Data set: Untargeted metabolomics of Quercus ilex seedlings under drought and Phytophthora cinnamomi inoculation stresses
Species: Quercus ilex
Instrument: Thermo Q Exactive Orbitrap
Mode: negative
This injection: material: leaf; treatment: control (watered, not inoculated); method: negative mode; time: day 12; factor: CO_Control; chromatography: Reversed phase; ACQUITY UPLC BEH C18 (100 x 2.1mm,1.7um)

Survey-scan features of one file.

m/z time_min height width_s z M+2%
748.110 3.41 7.8e6 2 2 -
576.127 3.41 5.1e6 3 2 -
497.130 3.41 1.8e6 2 1 -
797.098 3.41 8.8e5 2 2 -
405.050 3.42 3.8e6 3 1 -
928.108 3.42 1.2e6 2 2 -
112.981 3.42 2.0e6 6 - -
443.177 3.42 9.2e5 3 1 -
475.034 3.43 3.3e6 5 2 -
536.070 3.43 3.2e6 3 2 -
449.130 3.43 9.0e5 4 1 -
435.093 3.44 6.6e6 4 1 4
610.561 3.44 9.3e5 4 - -
279.108 3.44 2.1e6 4 1 -
849.128 3.44 7.9e5 3 1 -
509.093 3.45 1.5e6 4 1 -
978.142 3.45 1.1e6 2 2 -
327.051 3.45 3.9e6 6 1 -
561.065 3.45 2.8e6 3 1 5
316.033 3.45 2.5e6 3 2 -
633.073 3.46 6.4e6 3 1 9
834.110 3.46 2.7e6 2 2 -
451.124 3.46 2.4e6 7 1 -
662.042 3.46 1.1e6 4 - -
163.025 3.46 7.9e5 12 - -
601.055 3.47 4.0e6 3 2 -
651.521 3.47 1.3e6 4 2 -
659.060 3.47 1.3e6 2 2 -
613.053 3.47 5.7e6 3 2 -
617.068 3.48 2.1e6 2 2 -
881.193 3.49 4.8e6 3 1 18
584.125 3.49 2.1e6 9 2 -
411.130 3.49 1.2e6 3 1 -
891.133 3.49 1.0e6 3 2 -
754.091 3.49 9.9e5 3 2 -
467.119 3.50 3.9e6 2 1 5
204.030 3.50 2.9e6 5 1 -
433.099 3.50 7.8e5 3 1 -
211.061 3.51 1.1e6 4 1 -
475.034 3.52 3.4e6 4 1 -
951.074 3.52 1.6e6 3 1 17
606.162 3.52 1.3e6 2 1 -
519.103 3.52 8.1e5 4 2 -
353.088 3.53 2.4e6 5 1 -
593.130 3.53 6.3e6 4 1 6
746.094 3.53 4.2e6 9 2 -
576.629 3.53 1.8e6 2 1 -
355.067 3.53 1.3e6 5 1 -
728.658 3.53 8.2e5 13 1 -
419.098 3.54 1.5e6 6 1 -
323.134 3.54 8.5e5 5 - -
366.083 3.54 1.9e6 5 1 -
345.119 3.54 1.0e6 5 - -
279.108 3.55 2.7e6 4 1 -
315.109 3.55 1.4e6 5 1 -
671.097 3.55 1.3e6 4 2 -
728.156 3.55 1.1e6 12 1 -
664.070 3.56 3.8e6 3 2 -
448.146 3.56 9.2e5 4 1 -
465.104 3.57 1.2e6 6 1 -
359.098 3.57 1.3e6 5 1 -
313.093 3.57 7.9e5 5 1 -
599.116 3.58 1.8e6 8 1 11
137.024 3.58 1.7e6 6 - -
652.089 3.58 8.3e5 3 2 -
591.114 3.59 1.1e6 8 - -
514.038 3.60 5.2e6 3 2 -
125.024 3.60 1.6e6 2 - -
463.088 3.60 4.2e6 6 1 -
327.051 3.60 2.9e6 6 1 -
561.065 3.60 2.0e6 6 1 -
203.056 3.60 1.9e6 4 1 -
345.061 3.60 9.7e5 6 1 -
433.077 3.61 2.4e6 5 1 -
531.054 3.61 8.8e5 5 1 -
479.083 3.62 1.8e6 5 1 -
509.093 3.62 2.4e6 6 1 7
437.109 3.62 1.2e6 6 1 -
745.139 3.62 7.9e5 3 1 -
620.072 3.63 1.4e6 3 2 -
652.133 3.63 1.2e6 3 2 -
281.030 3.63 2.6e6 4 1 -
403.124 3.63 1.1e6 6 1 -
323.134 3.64 1.3e6 5 - -
125.024 3.65 1.7e6 4 1 -
203.083 3.66 6.9e6 4 1 -
169.014 3.66 3.6e6 4 1 -
271.070 3.66 1.2e6 4 - -
343.103 3.66 1.5e6 5 1 -
181.051 3.66 1.3e6 4 1 -
429.104 3.67 1.2e6 5 1 -
892.141 3.68 1.8e6 6 2 -
645.122 3.70 3.1e6 13 1 10
753.130 3.70 9.1e5 3 1 16
613.112 3.71 3.3e6 7 1 30
691.128 3.71 3.2e6 8 1 8
695.071 3.71 1.3e6 10 1 -
132.923 3.71 1.3e6 18 - -
255.051 3.71 1.1e6 5 - -
707.161 3.71 1.1e6 8 1 -
